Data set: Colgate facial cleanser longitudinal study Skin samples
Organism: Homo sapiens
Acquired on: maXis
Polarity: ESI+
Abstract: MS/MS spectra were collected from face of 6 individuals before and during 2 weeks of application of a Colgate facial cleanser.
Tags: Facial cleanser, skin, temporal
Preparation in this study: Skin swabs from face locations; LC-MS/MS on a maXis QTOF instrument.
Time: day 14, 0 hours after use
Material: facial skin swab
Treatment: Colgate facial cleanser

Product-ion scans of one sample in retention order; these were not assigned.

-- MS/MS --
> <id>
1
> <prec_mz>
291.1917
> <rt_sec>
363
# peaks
291.1953 = 100
275.1912 = 15
261.2535 = 13
273.2016 = 13
289.2475 = 13
271.2235 = 12
211.0414 = 12
95.0813 = 11
289.1415 = 11
289.2060 = 10
123.1127 = 4

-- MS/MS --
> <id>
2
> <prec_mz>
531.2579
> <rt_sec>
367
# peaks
531.2622 = 100
529.3567 = 11
407.2854 = 4
427.2881 = 4
154.0833 = 3
455.2841 = 3
461.2654 = 3
411.3095 = 3
112.1200 = 3
413.2655 = 3
245.1109 = 3
303.2095 = 3
95.0889 = 3
323.1845 = 3
121.0678 = 2
287.1982 = 2
218.1255 = 2
451.3615 = 2

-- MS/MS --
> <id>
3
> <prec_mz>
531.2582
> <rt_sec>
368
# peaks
531.2591 = 100
451.3623 = 20
529.3432 = 14
452.3717 = 11
451.3110 = 6
283.1736 = 5
89.0583 = 4
215.1063 = 4
100.1207 = 3
175.1007 = 3
431.2767 = 3
221.1418 = 3
388.1797 = 3
411.2966 = 2
237.0750 = 2
264.2468 = 2
275.0959 = 2
399.4886 = 2

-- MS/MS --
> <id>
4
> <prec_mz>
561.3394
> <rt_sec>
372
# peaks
561.3340 = 100
292.1924 = 31
559.3926 = 28
293.2068 = 27
503.2934 = 21
133.0860 = 18
165.0941 = 16
203.1671 = 16
321.1273 = 15
417.2409 = 15
559.3023 = 15
365.1282 = 14
433.2916 = 14
225.1667 = 14
237.1059 = 13
345.2207 = 13
421.2646 = 13
461.2738 = 13

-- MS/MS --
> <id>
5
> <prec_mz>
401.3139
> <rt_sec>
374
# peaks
283.2646 = 100
284.2674 = 44
296.2930 = 28
189.1601 = 17
105.0727 = 16
299.1529 = 15
383.2595 = 15
342.2880 = 15
190.1370 = 13
147.0871 = 12
201.1665 = 12
297.3181 = 12
162.0913 = 12
284.2245 = 11
213.0316 = 11
361.1269 = 10
110.0865 = 10
385.2705 = 10

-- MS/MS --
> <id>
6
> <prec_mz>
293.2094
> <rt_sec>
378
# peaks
293.2078 = 100
291.1861 = 11
192.0905 = 4
183.1499 = 3
249.1382 = 3
270.1212 = 3
277.2247 = 3
259.2050 = 2
291.2404 = 2
206.9770 = 2
275.2032 = 2
107.0647 = 2
229.0445 = 1

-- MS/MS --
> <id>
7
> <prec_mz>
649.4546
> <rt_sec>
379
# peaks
649.4488 = 100
383.2152 = 9
351.1504 = 7
647.3944 = 7
352.1574 = 6
133.0893 = 6
365.1383 = 6
355.1572 = 6
289.1110 = 5
646.3829 = 5
381.2449 = 5
630.4840 = 5
321.2483 = 5
323.2569 = 4
363.0880 = 4
275.1997 = 4
235.1553 = 4
374.2849 = 4

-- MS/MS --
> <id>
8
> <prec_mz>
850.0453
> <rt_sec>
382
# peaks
807.9940 = 100
850.0382 = 48
809.0042 = 26
675.9765 = 16
563.9612 = 7
355.2731 = 6
431.9525 = 5
368.9871 = 4
543.9615 = 4
693.9965 = 4
312.1319 = 4
385.1682 = 4
583.9838 = 3
283.0714 = 3
245.9390 = 3
212.9071 = 3
635.9545 = 3
657.9857 = 3

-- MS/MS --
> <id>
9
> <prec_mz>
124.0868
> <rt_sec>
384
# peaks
124.0868 = 100
123.9658 = 28
123.1080 = 17

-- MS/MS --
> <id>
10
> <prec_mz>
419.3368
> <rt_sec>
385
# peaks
299.2720 = 100
359.3094 = 77
135.1145 = 52
189.1655 = 39
139.1366 = 36
95.0855 = 32
316.2972 = 30
395.1795 = 30
147.1145 = 28
206.1978 = 27
149.1310 = 26
300.2769 = 26
133.0819 = 25
289.2019 = 25
291.2502 = 23
187.1698 = 21
188.1478 = 21
310.2216 = 20

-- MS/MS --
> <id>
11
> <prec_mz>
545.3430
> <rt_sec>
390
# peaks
545.3444 = 100
209.1206 = 31
329.2057 = 27
125.0992 = 26
543.3958 = 25
529.3705 = 23
167.1089 = 17
343.2349 = 16
388.2482 = 16
530.3938 = 15
543.3502 = 15
266.1670 = 14
279.1499 = 13
445.2890 = 13
137.0912 = 12
293.1303 = 12
385.2531 = 12
138.1316 = 11

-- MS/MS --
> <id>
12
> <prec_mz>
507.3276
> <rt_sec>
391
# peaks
507.3294 = 100
125.0986 = 7
247.1384 = 6
505.3459 = 6
209.1549 = 5
233.1926 = 5
410.2822 = 5
277.1972 = 5
203.1844 = 5
287.2302 = 5
349.1862 = 5
245.1542 = 5
323.1409 = 4
381.2394 = 4
175.1174 = 4
215.1745 = 4
193.1562 = 4
154.0846 = 4

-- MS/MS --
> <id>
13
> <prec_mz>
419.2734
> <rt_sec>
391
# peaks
419.2742 = 100
297.2625 = 13
159.1156 = 11
270.1816 = 11
171.1319 = 10
236.2138 = 9
395.1871 = 9
268.2623 = 9
400.3177 = 7
171.1093 = 7
182.0865 = 7
314.2889 = 7
401.2972 = 7
416.1849 = 7
313.2833 = 6
360.2342 = 6
198.1462 = 6
183.1182 = 6

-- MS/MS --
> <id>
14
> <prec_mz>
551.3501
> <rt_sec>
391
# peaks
115.9622 = 100
193.1924 = 86
368.3120 = 78
218.1447 = 77
513.3517 = 75
549.2686 = 70
335.2539 = 67
549.3364 = 64
133.0836 = 63
117.0837 = 62
223.1517 = 62
260.1169 = 62
549.4456 = 62
141.0566 = 61
214.1610 = 54
227.1077 = 52
308.1544 = 52
250.1840 = 48

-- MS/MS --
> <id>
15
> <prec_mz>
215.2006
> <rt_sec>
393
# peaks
215.2032 = 100
117.0913 = 12
179.1761 = 9
95.0820 = 8
83.0474 = 7
123.1182 = 7
144.0829 = 7
145.1252 = 6
169.0719 = 6
174.1383 = 5
178.1705 = 5
139.1092 = 4
196.1289 = 4
195.1679 = 4

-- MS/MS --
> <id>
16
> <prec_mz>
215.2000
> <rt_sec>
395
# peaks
215.1971 = 100
103.0749 = 15
95.0883 = 15
167.1443 = 14
101.0536 = 13
180.1936 = 11
109.0983 = 6

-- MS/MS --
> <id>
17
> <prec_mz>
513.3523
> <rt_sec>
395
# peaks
513.3561 = 100
397.2762 = 18
511.3483 = 11
133.0854 = 6
305.1162 = 5
399.2822 = 5
97.0649 = 5
119.0872 = 4
315.2262 = 4
153.1277 = 4
182.1232 = 4
320.0846 = 4
455.3380 = 4
247.1776 = 4
105.0703 = 4
157.1053 = 4
208.1304 = 4
342.2565 = 4

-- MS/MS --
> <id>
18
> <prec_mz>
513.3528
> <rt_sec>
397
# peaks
513.3520 = 100
511.3359 = 9
397.2682 = 8
398.2749 = 5
496.4003 = 5
289.1802 = 4
455.3040 = 4
239.1575 = 3
186.9887 = 3
101.0625 = 3
136.0464 = 3
257.1136 = 3
181.1220 = 3
511.2939 = 2
309.1877 = 2
495.3746 = 2
327.2178 = 2
275.1656 = 2

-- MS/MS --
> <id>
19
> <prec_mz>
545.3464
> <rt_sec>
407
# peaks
329.2096 = 100
545.3445 = 66
330.2115 = 19
387.2490 = 16
343.2231 = 15
371.2189 = 12
243.1702 = 9
341.3223 = 8
259.1292 = 6
331.2270 = 6
372.2213 = 5
303.1924 = 4
286.1905 = 3
388.2574 = 3
429.2638 = 3
344.2363 = 3
543.3917 = 3
543.3237 = 2

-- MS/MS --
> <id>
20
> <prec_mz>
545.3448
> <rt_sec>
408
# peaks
545.3435 = 100
329.2094 = 81
330.2122 = 33
343.2244 = 23
387.2480 = 20
259.1327 = 11
281.2469 = 9
305.2032 = 8
371.2161 = 7
372.2386 = 7
543.3583 = 7
543.4196 = 6
114.1010 = 6
243.1702 = 6
105.0685 = 6
487.3011 = 5
542.4227 = 5
353.2696 = 5

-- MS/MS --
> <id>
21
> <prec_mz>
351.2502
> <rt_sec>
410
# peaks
351.2541 = 100
230.1397 = 39
151.0999 = 37
349.2892 = 30
278.2362 = 30
275.2373 = 29
219.1630 = 23
115.0905 = 22
349.2336 = 21
333.2738 = 21
291.1165 = 19
245.1837 = 17
203.1472 = 17
302.2832 = 14
349.3331 = 14
347.1950 = 14
291.7432 = 12
203.0243 = 11

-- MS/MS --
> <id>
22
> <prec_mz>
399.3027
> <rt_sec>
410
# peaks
399.3049 = 100
339.2616 = 51
340.2688 = 13
397.2801 = 9
397.1845 = 8
209.1960 = 5
239.1505 = 4
259.2300 = 4
342.2856 = 3
363.2531 = 3
171.1132 = 3
181.0598 = 3
342.0471 = 3
153.0988 = 3
277.2221 = 3
207.0879 = 3
305.2462 = 3
341.2778 = 3

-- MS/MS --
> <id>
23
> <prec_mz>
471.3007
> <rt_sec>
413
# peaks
391.3438 = 100
392.3411 = 25
195.1195 = 11
471.3018 = 9
133.0810 = 7
177.1129 = 7
424.3937 = 5
161.1243 = 5
95.0513 = 5
209.0790 = 4
89.0586 = 4
393.3449 = 4
143.1056 = 4
135.0909 = 4
186.1359 = 4
211.1716 = 4
286.1844 = 4
121.0994 = 4

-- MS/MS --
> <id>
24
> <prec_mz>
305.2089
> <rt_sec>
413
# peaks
305.2074 = 100
269.2401 = 7
289.2773 = 5
95.0848 = 4
259.2378 = 4
287.2495 = 4
303.1399 = 4
179.1067 = 3
263.2037 = 3
301.1628 = 3
270.2505 = 3
260.2484 = 3
219.2092 = 3
241.1958 = 2
264.1872 = 2
215.1815 = 2
238.2720 = 1

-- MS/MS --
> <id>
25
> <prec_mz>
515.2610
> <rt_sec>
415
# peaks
515.2614 = 100
513.3553 = 24
435.3676 = 11
436.3684 = 4
397.2739 = 2
239.1497 = 2
395.3139 = 1
241.2194 = 1
437.3707 = 1
455.3116 = 1
435.3102 = 1
223.2053 = 1
289.1699 = 1
398.2745 = 1
285.2846 = 1
436.3141 = 1
411.2895 = 1
456.3215 = 1

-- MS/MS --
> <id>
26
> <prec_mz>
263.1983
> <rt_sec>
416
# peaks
207.1452 = 100
199.0573 = 99
182.1542 = 79

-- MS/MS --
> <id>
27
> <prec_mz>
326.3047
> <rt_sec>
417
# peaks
326.3011 = 100
95.0849 = 8
247.2399 = 4
309.2735 = 4
287.1982 = 4
309.2977 = 4
237.2273 = 3
324.3268 = 3
309.1719 = 3
209.0720 = 3
265.2567 = 3
143.1067 = 3
261.2236 = 2
308.2900 = 2
308.2568 = 2
164.9240 = 1

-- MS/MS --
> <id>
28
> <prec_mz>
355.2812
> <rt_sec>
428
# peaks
355.2785 = 100
353.2660 = 72
331.3011 = 53
263.2343 = 21
116.0859 = 18
338.3479 = 16
108.0527 = 14
95.0839 = 12
332.3032 = 11
163.1463 = 11
179.1771 = 11
147.0820 = 10
253.2350 = 10
239.1730 = 10
339.3461 = 10
91.0547 = 9
172.9875 = 9
184.2047 = 9

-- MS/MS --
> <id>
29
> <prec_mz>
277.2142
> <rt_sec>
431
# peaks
277.2130 = 100
166.0869 = 82
261.2191 = 7
151.0607 = 6
120.0448 = 4
248.1978 = 3
133.1058 = 2
164.1480 = 2
167.0913 = 2
243.1962 = 2
179.1701 = 2

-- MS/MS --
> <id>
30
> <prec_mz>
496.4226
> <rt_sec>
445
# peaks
479.4025 = 100
496.4276 = 89
283.1830 = 55
435.3730 = 54
133.0839 = 39
177.1136 = 33
178.1146 = 24
121.0372 = 23
223.1848 = 19
208.2148 = 17
239.0756 = 17
313.2473 = 16
493.3683 = 15
278.1803 = 15
481.3935 = 15
135.0445 = 14
125.1334 = 14
227.1240 = 14

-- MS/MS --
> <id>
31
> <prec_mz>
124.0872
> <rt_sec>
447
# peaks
124.0874 = 100
123.9650 = 38
123.0577 = 10
124.0398 = 9
124.1496 = 2

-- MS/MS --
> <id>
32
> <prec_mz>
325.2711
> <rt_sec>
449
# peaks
325.2691 = 100
279.2351 = 74
147.1163 = 18
280.2324 = 12
323.1551 = 12
95.0797 = 11
235.1659 = 9
285.2738 = 9
182.1646 = 9
122.1004 = 9
197.1459 = 9
259.0827 = 9
263.2218 = 9
265.2464 = 8
282.2556 = 8
323.1235 = 8
323.2564 = 8
263.2008 = 7

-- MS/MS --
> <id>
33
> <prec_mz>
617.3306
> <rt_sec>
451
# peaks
617.3322 = 100
497.3844 = 7
537.4353 = 4
615.4136 = 2
537.3781 = 2
513.3749 = 2
498.3788 = 2
283.1130 = 2
453.3478 = 2
426.3290 = 1
449.3204 = 1
538.4395 = 1
269.1935 = 1
337.0963 = 1
405.3055 = 1
375.7564 = 1
133.0835 = 1
369.3007 = 1

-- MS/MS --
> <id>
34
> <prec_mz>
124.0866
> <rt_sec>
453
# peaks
124.0880 = 100
123.9657 = 22

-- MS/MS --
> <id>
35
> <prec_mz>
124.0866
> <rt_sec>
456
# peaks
124.0865 = 100
123.9641 = 13
123.0796 = 6

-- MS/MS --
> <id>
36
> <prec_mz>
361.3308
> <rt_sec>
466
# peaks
151.0958 = 100
361.3258 = 57
133.0880 = 33
163.0792 = 13
341.2965 = 12
113.1372 = 11
359.2582 = 11
299.2853 = 8
123.1138 = 7
99.1161 = 7
127.1515 = 7
89.0565 = 6
152.0964 = 6
211.2409 = 5
255.2655 = 5
265.1434 = 4
300.2961 = 3

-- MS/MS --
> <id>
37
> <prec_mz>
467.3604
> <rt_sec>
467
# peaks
407.3274 = 100
467.3589 = 56
408.3286 = 29
465.3391 = 26
409.3321 = 3

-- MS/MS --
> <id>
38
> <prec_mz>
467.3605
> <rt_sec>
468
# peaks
407.3290 = 100
467.3599 = 58
408.3335 = 31
465.3458 = 23
409.3346 = 2

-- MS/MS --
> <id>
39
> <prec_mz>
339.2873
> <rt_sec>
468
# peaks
339.2849 = 100
337.1035 = 15
169.0492 = 7
111.1112 = 6
296.3276 = 6
252.2310 = 5
278.0904 = 5
296.2983 = 5
195.1695 = 4
279.9334 = 3
193.1205 = 2

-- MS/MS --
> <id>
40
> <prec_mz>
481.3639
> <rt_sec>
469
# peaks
481.3605 = 100
479.3466 = 10
399.3496 = 4
234.1199 = 2
169.0489 = 2
195.1185 = 2
172.1175 = 2
400.3290 = 2
441.1293 = 2
479.3916 = 2
445.3512 = 2
397.3284 = 2
225.1540 = 2
307.2335 = 2
329.2449 = 2
229.1971 = 2
233.1696 = 2
300.2640 = 2

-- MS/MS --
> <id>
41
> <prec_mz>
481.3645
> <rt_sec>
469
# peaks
481.3636 = 100
479.3433 = 6
397.3305 = 3
439.1459 = 2
321.3178 = 2
423.3023 = 2
239.1468 = 2
441.1232 = 2
164.0884 = 2
399.3266 = 2
463.4111 = 2
125.0925 = 2
111.0844 = 2
223.0977 = 2
423.3357 = 1
263.1220 = 1
95.0848 = 1
325.2638 = 1

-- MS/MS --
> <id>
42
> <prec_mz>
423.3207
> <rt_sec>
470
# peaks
423.3227 = 100
195.1254 = 11
421.2856 = 11
131.0035 = 10
381.2970 = 10
223.1246 = 9
421.3408 = 7
391.2477 = 7
155.0130 = 7
325.2765 = 7
201.1708 = 6
289.0933 = 6
379.1438 = 6
172.1453 = 5
215.0269 = 5
345.1752 = 5
365.2594 = 5
322.1429 = 5

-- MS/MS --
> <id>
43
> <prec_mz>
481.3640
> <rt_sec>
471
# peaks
481.3628 = 100
479.3476 = 12
398.3306 = 2
397.3268 = 2
463.3923 = 2
109.1001 = 2
279.1587 = 2
479.2982 = 2
297.1599 = 2
440.2239 = 1
135.0985 = 1
381.3305 = 1
191.1109 = 1
269.0968 = 1
467.1398 = 1
441.2868 = 1
266.2459 = 1
393.1745 = 1

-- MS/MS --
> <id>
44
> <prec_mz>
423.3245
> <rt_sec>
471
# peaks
423.3202 = 100
421.2809 = 12
231.2097 = 8
167.0875 = 8
191.0725 = 7
323.1509 = 5
403.1028 = 5
239.1425 = 5
369.2318 = 5
125.1007 = 5
240.1817 = 4
342.1775 = 4
378.2545 = 4
193.0879 = 4
359.2956 = 4
382.3666 = 4
409.3804 = 4
296.0759 = 3

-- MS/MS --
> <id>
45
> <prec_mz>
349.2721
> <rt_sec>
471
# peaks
349.2684 = 100
347.2586 = 26
283.0445 = 9
315.1950 = 7
155.0854 = 7
291.1671 = 5
305.2363 = 3
101.0666 = 3
165.9652 = 3
302.8547 = 3

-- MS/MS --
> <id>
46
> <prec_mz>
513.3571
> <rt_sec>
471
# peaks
513.3625 = 100
455.3154 = 35
511.3506 = 34
287.1922 = 32
397.2717 = 27
375.3390 = 22
112.0774 = 20
196.1429 = 19
391.3262 = 19
354.2518 = 18
97.0643 = 17
415.2709 = 16
177.1283 = 15
178.0920 = 15
354.1980 = 15
431.2782 = 15
183.0975 = 15
370.9428 = 14

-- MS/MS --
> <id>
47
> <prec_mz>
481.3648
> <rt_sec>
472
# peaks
481.3645 = 100
479.3456 = 9
237.1615 = 4
399.3314 = 4
479.2600 = 3
197.1252 = 3
398.3287 = 3
219.1730 = 3
135.1162 = 3
221.1508 = 2
175.1456 = 2
409.2944 = 2
311.1001 = 2
401.2109 = 2
464.3967 = 2
256.2205 = 2
325.2776 = 2
397.3199 = 2

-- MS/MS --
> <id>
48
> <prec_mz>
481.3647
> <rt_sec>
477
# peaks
481.3657 = 100
479.3429 = 10
462.4366 = 6
280.2580 = 6
253.2196 = 5
252.2350 = 3
149.0973 = 3
157.1269 = 3
329.2511 = 3
280.2807 = 3
133.0901 = 3
368.2571 = 3
463.3889 = 3
479.2462 = 3
239.1476 = 2
149.0594 = 2
423.3423 = 2
439.3394 = 2

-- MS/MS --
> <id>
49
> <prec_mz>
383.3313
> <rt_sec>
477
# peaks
383.3262 = 100
367.3388 = 83
381.3116 = 56
175.1479 = 48
123.0420 = 39
95.0799 = 35
107.0817 = 34
339.3716 = 33
129.0906 = 31
283.2333 = 30
173.1277 = 26
142.1234 = 26
269.2309 = 25
197.0753 = 25
147.1151 = 24
111.0789 = 23
127.1522 = 23
189.1595 = 23

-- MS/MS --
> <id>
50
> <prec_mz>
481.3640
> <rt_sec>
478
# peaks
481.3660 = 100
479.3490 = 16
439.3187 = 16
95.0900 = 7
447.4091 = 6
463.4045 = 6
142.9357 = 6
165.1605 = 6
298.2928 = 5
196.1128 = 5
443.2919 = 5
165.1250 = 5
177.1085 = 4
463.3716 = 4
189.1215 = 4
382.2357 = 4
268.2664 = 4
189.0934 = 4

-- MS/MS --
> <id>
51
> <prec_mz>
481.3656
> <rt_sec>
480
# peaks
481.3628 = 100
479.3408 = 10
463.3992 = 8
175.1319 = 5
479.2671 = 5
189.1270 = 4
464.3408 = 4
338.7123 = 3
265.1573 = 3
173.1447 = 3
328.3051 = 3
176.1125 = 3
463.4693 = 3
117.0974 = 2
229.0836 = 2
309.3069 = 2
279.1164 = 2
269.1490 = 2

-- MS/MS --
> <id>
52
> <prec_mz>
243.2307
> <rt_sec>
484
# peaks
243.2343 = 100
226.1875 = 64

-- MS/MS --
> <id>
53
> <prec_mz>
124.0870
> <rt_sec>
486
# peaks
124.0865 = 100
105.9498 = 3

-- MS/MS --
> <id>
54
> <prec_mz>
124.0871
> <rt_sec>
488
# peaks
124.0867 = 100
105.9698 = 1

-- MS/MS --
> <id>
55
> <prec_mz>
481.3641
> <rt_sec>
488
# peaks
481.3663 = 100
479.3519 = 11
175.1366 = 6
465.3706 = 6
225.1132 = 5
249.1992 = 5
311.2217 = 5
117.0920 = 5
137.0490 = 4
250.1371 = 4
115.1103 = 4
479.1925 = 4
291.2187 = 3
133.0791 = 3
272.0682 = 3
327.1971 = 3
396.1594 = 3
423.3294 = 3

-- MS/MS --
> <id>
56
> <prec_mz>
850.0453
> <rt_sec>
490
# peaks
808.0022 = 100
850.0521 = 26
675.9793 = 17
809.0068 = 12
731.5420 = 11
750.5403 = 9
543.9696 = 7
355.9506 = 6
542.3719 = 6
339.9391 = 5
282.8129 = 5
502.0168 = 5
245.9351 = 5
810.0035 = 5
847.6111 = 5
97.0620 = 5
431.9464 = 5
789.9094 = 5

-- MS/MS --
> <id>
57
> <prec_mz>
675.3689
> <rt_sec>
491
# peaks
675.3723 = 100
117.0906 = 33
175.1365 = 10
233.1761 = 8
177.1158 = 8
673.4686 = 8
555.4227 = 6
133.0857 = 6
291.2191 = 5
385.3708 = 4
341.3469 = 4
556.4233 = 3
511.4091 = 3
361.1900 = 3
210.1097 = 3
672.8999 = 3
572.4025 = 3
115.0712 = 3

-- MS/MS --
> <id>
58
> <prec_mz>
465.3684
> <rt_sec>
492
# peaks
465.3649 = 100
80.9499 = 7
463.3294 = 7
297.0800 = 5
157.0815 = 5
229.0397 = 5
404.2243 = 5
164.1388 = 5
189.0903 = 4
410.1479 = 4
205.1791 = 4
307.2194 = 4
271.1031 = 4
395.2413 = 4
226.2138 = 4
281.0484 = 4
145.1009 = 4
217.1856 = 4

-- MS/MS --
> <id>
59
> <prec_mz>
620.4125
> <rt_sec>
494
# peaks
620.4103 = 100
177.1113 = 9
221.1413 = 9
617.9331 = 8
618.4332 = 8
133.0866 = 5
166.0901 = 4
385.3679 = 4
89.0566 = 3
569.3315 = 3
540.0086 = 3
239.1513 = 3
276.1629 = 3
353.2218 = 3
617.4372 = 2
293.2097 = 2
435.2218 = 2
341.3380 = 2

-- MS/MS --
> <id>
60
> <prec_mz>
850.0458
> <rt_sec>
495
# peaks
807.9977 = 100
850.0510 = 28
808.9965 = 16
675.9733 = 9
236.9566 = 8
655.9780 = 7
564.9542 = 6
225.9163 = 6
563.9518 = 6
514.3479 = 6
450.3219 = 6
105.0643 = 5
470.2348 = 5
678.9767 = 5
847.5990 = 5
466.3535 = 5
452.9627 = 5
230.9245 = 5

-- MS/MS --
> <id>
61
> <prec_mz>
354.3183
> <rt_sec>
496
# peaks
354.3204 = 100
331.3026 = 63
97.0996 = 32
314.2942 = 28
313.2967 = 25
99.0606 = 23
149.0927 = 21
332.3161 = 19
352.3244 = 18
147.0827 = 17
293.2840 = 16
275.2383 = 15
337.2999 = 14
295.2956 = 13
257.2088 = 12
183.0653 = 9
332.2919 = 6

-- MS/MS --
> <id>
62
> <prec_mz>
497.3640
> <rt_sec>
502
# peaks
497.3624 = 100
295.2383 = 30
439.3278 = 22
284.7997 = 16
495.3477 = 15
401.3421 = 15
183.0978 = 15
97.0631 = 14
193.1233 = 13
333.1936 = 13
177.1109 = 12
296.2369 = 12
165.0681 = 11
211.1375 = 11
398.3814 = 11
372.2708 = 11
97.0983 = 11
221.1369 = 11

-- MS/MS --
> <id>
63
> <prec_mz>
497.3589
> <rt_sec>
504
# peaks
497.3618 = 100
242.1431 = 17
495.3324 = 16
221.1128 = 15
163.1450 = 14
295.2383 = 13
440.3195 = 13
281.1057 = 12
370.1876 = 12
183.1048 = 12
135.0608 = 11
308.2035 = 11
263.1800 = 11
495.3900 = 10
255.2164 = 10
265.1567 = 10
241.0984 = 10
463.3674 = 10

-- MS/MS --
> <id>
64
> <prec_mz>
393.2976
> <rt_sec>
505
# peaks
393.2946 = 100
149.0224 = 92
167.0350 = 41
280.1597 = 8
113.1351 = 7
391.1673 = 6
279.1633 = 6
150.0247 = 5
109.0990 = 4
309.2357 = 4
281.1629 = 4
126.0341 = 4
193.2021 = 4
151.0254 = 3
168.0309 = 3
121.0964 = 3
254.2079 = 3
315.2011 = 2

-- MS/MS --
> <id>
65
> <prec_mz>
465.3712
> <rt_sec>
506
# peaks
465.3645 = 100
281.2546 = 8
243.2056 = 7
463.3565 = 6
264.9204 = 4
406.3735 = 4
247.1501 = 4
177.1630 = 4
335.2617 = 4
109.0955 = 4
257.2311 = 4
282.2478 = 4
423.3132 = 4
424.9554 = 4
178.9481 = 4
369.1688 = 4
419.3447 = 3
463.2255 = 3

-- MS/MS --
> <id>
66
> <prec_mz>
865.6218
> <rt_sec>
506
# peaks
865.6212 = 100
495.2921 = 8
471.2989 = 5
496.2980 = 5
393.2937 = 5
97.0693 = 4
472.3028 = 3
470.2934 = 3
185.1337 = 3
861.6859 = 3
469.3018 = 3
187.0954 = 3
323.1484 = 3
322.2079 = 3
389.1284 = 2
325.1261 = 2
415.3060 = 2
333.2326 = 2

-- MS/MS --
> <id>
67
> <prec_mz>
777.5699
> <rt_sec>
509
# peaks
777.5698 = 100
693.9885 = 11
694.0224 = 9
184.0725 = 8
775.5295 = 8
371.1016 = 6
694.9915 = 6
336.9628 = 6
774.6270 = 5
175.1312 = 5
355.0654 = 4
349.1548 = 4
561.9839 = 4
281.2445 = 4
151.0768 = 4
264.2003 = 4
309.1472 = 4
477.3415 = 4

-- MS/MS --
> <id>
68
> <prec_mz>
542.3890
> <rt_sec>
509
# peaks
173.1550 = 100
115.1118 = 63
231.1970 = 47
117.0914 = 34
233.1744 = 27
175.1312 = 18
81.0302 = 18
429.2871 = 15
214.1526 = 14
289.2422 = 13
243.1756 = 12
271.2692 = 11
291.2197 = 10
427.3028 = 9
369.2668 = 8
387.2728 = 8
487.3449 = 7
255.1578 = 7

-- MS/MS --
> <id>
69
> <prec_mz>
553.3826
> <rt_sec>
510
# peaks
553.3823 = 100
173.1533 = 14
115.1119 = 10
117.0904 = 7
289.2393 = 6
231.1913 = 6
550.9006 = 5
299.2576 = 4
97.0998 = 4
551.4013 = 4
175.1279 = 4
191.0735 = 4
551.3461 = 3
215.1593 = 3
551.4433 = 3
551.6209 = 3
517.4411 = 3
533.4407 = 2

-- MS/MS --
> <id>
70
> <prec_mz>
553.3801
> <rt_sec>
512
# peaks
553.3795 = 100
173.1526 = 44
313.1990 = 19
231.1972 = 16
116.1146 = 12
199.1584 = 9
213.1854 = 9
551.3951 = 9
141.1604 = 9
535.4952 = 8
360.2714 = 8
185.1313 = 8
347.2734 = 8
117.0871 = 8
550.6243 = 7
183.1416 = 7
233.1523 = 7
115.0761 = 6

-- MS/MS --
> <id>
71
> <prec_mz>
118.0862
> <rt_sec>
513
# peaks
118.0856 = 100
101.0370 = 17

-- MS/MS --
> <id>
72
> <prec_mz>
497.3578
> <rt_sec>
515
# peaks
497.3571 = 100
495.3146 = 28
356.2752 = 13
195.0959 = 13
129.0553 = 11
409.8029 = 11
249.1478 = 11
165.0808 = 10
371.2598 = 10
151.0763 = 9
355.2767 = 9
98.9874 = 9
384.3395 = 9
267.1728 = 8
478.4816 = 8
261.1610 = 8
457.1334 = 8
495.4205 = 7

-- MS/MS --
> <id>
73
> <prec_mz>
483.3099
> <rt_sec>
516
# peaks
483.3125 = 100
171.1367 = 23
481.3643 = 22
481.2890 = 17
481.4119 = 16
115.0764 = 14
396.1696 = 14
101.0571 = 14
227.1593 = 13
297.2107 = 12
354.2804 = 12
137.0956 = 11
225.1494 = 11
233.1732 = 10
181.0809 = 10
135.0776 = 9
408.3246 = 9
179.1038 = 9

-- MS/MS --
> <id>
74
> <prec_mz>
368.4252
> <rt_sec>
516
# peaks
368.4255 = 100
308.1114 = 7
234.0700 = 6
341.3009 = 6
173.1318 = 5
185.1573 = 5
193.1533 = 3
255.2072 = 3
257.0588 = 2
320.8658 = 2
206.2215 = 2
237.1662 = 1
